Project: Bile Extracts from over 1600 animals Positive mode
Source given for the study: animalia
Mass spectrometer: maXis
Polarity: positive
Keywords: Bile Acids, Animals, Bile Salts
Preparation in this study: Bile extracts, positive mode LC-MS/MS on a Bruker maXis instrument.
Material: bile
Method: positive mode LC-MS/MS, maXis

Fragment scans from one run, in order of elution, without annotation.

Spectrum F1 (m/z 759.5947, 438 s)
184.0724 100
580.5043 53
704.4964 20
391.2437 15
146.9796 7
759.5854 7
184.0324 5
581.5075 5
185.0752 4
392.2464 3
705.4875 3
580.3666 3
389.2624 2
542.4912 2
544.5167 2

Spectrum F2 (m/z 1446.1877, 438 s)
184.0723 100
741.5954 20
727.5590 14
705.5932 10
742.5901 10
763.5836 8
763.5400 7
739.5720 7
104.1083 6
703.5724 6
741.4913 6
706.5882 5
185.0582 4
728.5876 4
184.0193 4
185.0827 4
764.5886 4
1446.1959 4
725.5707 4
725.5190 4
729.5646 4
726.5644 3
666.4852 3
705.5076 3
742.4854 3
707.5786 3
1444.1554 3
744.5887 3
704.4747 3
703.4691 2
743.6054 2
186.0735 2
182.0158 2

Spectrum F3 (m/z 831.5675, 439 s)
184.0735 100
580.5024 14
763.5743 13
704.4957 12
140.0663 8
705.5076 8
764.5674 7
185.0770 6
581.4983 6
146.9834 4
204.0865 3
666.4781 3
652.5924 3
544.5269 3
125.0009 3
558.5161 3
705.4316 2
168.0615 2
739.5710 2
764.4605 2
653.6096 2
706.5059 2
138.0574 2

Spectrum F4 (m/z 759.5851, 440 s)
184.0716 100
580.5035 56
704.4932 20
391.2436 15
759.5801 10
146.9819 7
185.0762 7
581.5119 6
392.2485 5
705.5055 2
542.4845 2

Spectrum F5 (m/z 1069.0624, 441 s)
204.0858 100
407.1612 47
186.0717 20
569.2241 20
366.1348 20
184.0728 15
205.0873 12
569.1742 9
408.1667 8
725.5562 7
763.5762 7
727.5754 7
186.0411 5
126.0548 5
772.2912 5
144.0617 5
570.2068 4
728.5839 4
168.0644 4
138.0549 4
717.5698 4
185.0723 4
726.5397 4
726.5771 4
367.1497 4
773.3224 3
617.5565 3
409.1694 3
772.2390 3
716.5579 3
616.5673 3
759.6023 3
764.5607 3
729.5626 3
425.1696 2
705.5810 2

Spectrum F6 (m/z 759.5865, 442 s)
184.0734 100
580.5060 61
704.4996 23
391.2447 22
146.9833 10
185.0723 7
759.5837 7
392.2461 7
581.5064 6
704.3557 3
393.2428 3
580.3657 2
705.5230 2
226.9523 2
389.2557 2

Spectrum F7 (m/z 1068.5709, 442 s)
204.0854 100
407.1671 55
186.0754 37
366.1350 30
569.2246 21
205.0920 15
408.1690 13
138.0540 11
727.5554 10
725.5594 9
367.1329 8
570.2156 8
184.0720 8
729.5780 7
616.5641 7
772.2978 6
763.5739 6
728.5771 5
773.2933 5
617.5696 4
126.0520 4
408.1186 4
108.0443 4
168.0647 4
144.0637 4
739.5607 4
409.1519 4
729.5336 3
366.0399 3
730.5715 3
642.6176 3
726.5659 3
542.4741 3
569.1343 3
260.2356 3
571.2294 3

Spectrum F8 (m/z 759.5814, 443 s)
184.0732 100
580.5008 50
391.2425 22
704.4965 22
759.5873 10
146.9815 9
581.5090 7
392.2450 5
185.0739 5
184.0297 4
196.0736 3
124.9971 3
705.4991 3
558.5335 2
580.3284 2

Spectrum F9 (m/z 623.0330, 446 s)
623.0334 100
540.0071 99
477.9896 39
558.0178 36
393.9715 29
455.9887 23
541.0109 22
475.9979 18
331.9500 17
413.9797 17
289.9387 12
415.9765 12
395.9710 11
457.9807 9
269.9361 8
414.9458 7
349.9622 7
184.0707 7
287.9445 7
351.9589 7
351.9453 6
267.9364 6
204.9726 6
391.9712 6
329.9581 6
478.9870 5
456.9886 5
333.9439 5
411.9825 5
353.9540 5
477.8936 5
311.9485 5
371.9637 4
539.8781 4
559.0103 4
542.0217 4

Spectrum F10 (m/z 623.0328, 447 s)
540.0062 100
623.0316 80
477.9876 45
558.0168 33
393.9687 26
475.9867 23
455.9870 21
415.9741 19
413.9851 11
541.0142 10
289.9430 9
269.9377 8
331.9567 8
353.9583 7
287.9435 7
457.9731 7
351.9557 7
329.9571 6
291.9379 5
184.0740 5
413.9512 5
248.9785 5
247.9369 5
352.9449 5
125.9901 5
204.9739 5
371.9659 4
333.9456 4
478.9892 4
332.9302 4
373.9597 4
309.9495 4
559.0002 4
416.9440 4
477.9231 4
495.9818 4

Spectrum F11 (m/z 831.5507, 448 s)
184.0736 100
580.5104 19
704.4984 13
763.5693 12
185.0791 7
705.4960 6
124.9977 6
581.4990 6
146.9819 6
704.4500 5
764.5521 3
763.3319 3
765.5754 3
652.5859 3
186.0768 3
582.5189 3
205.0786 3
184.0201 3
411.1842 2
109.0984 2
168.0652 2
464.2472 2
504.2369 2
770.5155 2
140.0602 2
104.1146 2

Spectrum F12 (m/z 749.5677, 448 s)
184.0725 100
196.0694 31
185.0788 10
566.4974 8
568.5106 7
146.9743 7
567.4962 7
580.4998 6
581.5121 5
691.4793 4
693.5208 3
179.1419 2
692.4880 2
186.0824 2
379.2121 2

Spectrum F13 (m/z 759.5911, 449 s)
184.0726 100
580.5062 73
391.2436 35
704.4930 24
759.5859 23
392.2491 11
185.0754 7
581.5109 7
146.9756 5
389.2612 3
756.6035 3
580.3771 3
705.4479 3
757.6013 3
124.9948 2
540.5210 2
668.4861 2

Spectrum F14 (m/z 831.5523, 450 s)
184.0728 100
580.5015 17
763.5640 12
704.4974 10
185.0749 8
764.5760 8
581.5096 6
705.4929 6
186.0860 3
146.9836 3
763.5002 3
706.4923 3
581.4469 3
140.0730 3
194.1256 2
708.5456 2

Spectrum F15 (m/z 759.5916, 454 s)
184.0725 100
580.5044 66
391.2428 37
704.4967 26
759.5833 24
146.9810 11
185.0744 10
392.2415 9
581.5057 6
391.1683 4
756.5857 3
389.2668 2
393.2011 2
196.0738 2
558.5419 2

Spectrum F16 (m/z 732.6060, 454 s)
184.0726 100
361.2320 22
729.5761 15
196.0730 12
185.0757 10
730.5759 9
362.2396 8
146.9814 3
730.5093 2

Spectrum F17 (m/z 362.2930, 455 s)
184.0717 100
274.2526 14
125.0006 11
250.2454 11
185.0792 7
264.2674 6
119.0877 5
131.0791 5
250.2231 5
251.2434 5
275.2520 5
192.1781 5
278.2901 4
360.3612 4
107.0906 4
206.9510 3
161.1288 3
237.2411 3
163.1468 3
145.0933 3
214.1890 3
257.2321 3
95.0886 3
215.1811 3
105.0670 3
184.1447 3

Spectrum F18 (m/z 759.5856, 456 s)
184.0714 100
580.5051 47
391.2423 41
759.5893 19
704.4932 16
146.9810 10
392.2411 9
185.0771 6
581.4915 4
757.6002 4
389.2607 3
393.2492 3
125.0030 2
704.3510 2
392.1691 2
756.5956 2
204.0809 2

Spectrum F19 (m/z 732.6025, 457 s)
184.0720 100
361.2312 18
196.0715 11
729.5788 11
730.5780 8
185.0740 8
362.2357 6
556.5039 3

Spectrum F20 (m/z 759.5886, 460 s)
184.0729 100
580.5053 61
391.2429 50
759.5895 29
704.4988 21
392.2447 16
146.9794 10
185.0793 8
581.5104 7
704.4354 4
196.0713 3
393.2578 3
757.5970 3
389.2469 2
705.4951 2
581.4334 2
393.2133 2
390.2649 2

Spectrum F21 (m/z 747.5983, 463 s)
184.0721 100
185.0745 17
186.0745 10
580.5054 7
184.0287 4
566.4691 3
200.9482 3
124.9989 3
146.9781 3
581.5117 3
668.4913 2

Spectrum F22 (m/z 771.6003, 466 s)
184.0720 100
389.2624 12
185.0752 10
769.5927 9
226.9524 8
186.0738 6
403.2179 5
144.0658 4
771.5959 4
403.2503 3
710.5032 3
586.5235 3
390.2733 3
204.0803 3
320.2192 3
588.5389 2
406.2258 2
391.2261 2
227.9611 2

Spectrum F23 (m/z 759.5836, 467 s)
184.0733 100
391.2452 59
580.5013 47
759.5872 35
704.5024 19
392.2475 14
185.0785 11
146.9800 8
581.5076 4
196.0726 4
393.2461 3
204.0835 3
264.2692 3
186.0796 3
756.5662 3
755.5865 3
389.2455 2
124.9971 2
390.2654 2

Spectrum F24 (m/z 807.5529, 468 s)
184.0724 100
680.4998 12
739.5731 10
146.9814 9
185.0739 8
556.5203 8
557.5050 7
556.4817 7
621.5431 5
622.5540 5
200.9500 5
626.5837 5
740.5844 4
680.4266 4
681.5026 4
620.5433 4
580.5184 3
377.2245 3
805.5873 3
742.5845 3
745.5394 3
437.2147 2
542.4683 2
403.2689 2
740.5329 2

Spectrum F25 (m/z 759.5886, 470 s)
184.0718 100
391.2444 52
580.5010 35
759.5901 29
392.2495 13
185.0759 12
704.4967 12
146.9801 8
393.2473 5
581.5080 4
196.0749 3
704.4070 3
389.2581 3
581.4617 3
757.5612 2
558.5161 2
389.2216 2
391.1451 2

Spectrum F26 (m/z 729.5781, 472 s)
184.0723 100
361.2324 53
729.5767 25
146.9820 16
544.5027 14
668.4971 14
362.2345 12
196.0759 12
545.5020 8
669.4942 8
727.5654 7
185.0741 5
543.4937 4
667.4898 3
542.4929 3
331.2543 3
363.2278 3
726.5491 2
124.9965 2
727.4686 2

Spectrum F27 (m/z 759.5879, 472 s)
184.0724 100
391.2442 57
580.5084 32
759.5849 31
704.4944 14
185.0767 12
392.2489 12
146.9791 6
581.5054 5
184.0292 4
580.3962 4
392.2019 3
393.2579 3
389.2473 3
756.5970 3
196.0774 2

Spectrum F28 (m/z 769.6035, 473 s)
184.0725 100
389.2659 14
769.6030 14
226.9508 5
711.4974 5
185.0705 3
196.0710 3
582.5109 3
264.2615 3
146.9811 3
404.2484 3
403.2501 3
390.2513 3
706.5031 3
586.4761 2
403.2009 2
183.9545 2
387.2268 2
400.2229 2

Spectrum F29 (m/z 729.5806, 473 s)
184.0732 100
361.2319 60
729.5787 28
668.5005 19
544.5035 18
146.9817 14
362.2381 14
196.0751 10
545.5062 7
669.5026 6
185.0764 5
727.5718 5
543.4924 4
343.2160 3
542.4921 2
667.4881 2
522.5181 2
164.9928 2

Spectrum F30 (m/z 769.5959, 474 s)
184.0734 100
389.2560 11
185.0802 8
226.9513 7
390.2628 5
196.0716 4
582.5066 3
264.2559 3
383.1639 3
134.9997 3
383.2015 3
403.2083 3
710.5182 3
404.2384 2
392.2337 2
126.0558 2
587.5007 2
361.2372 2
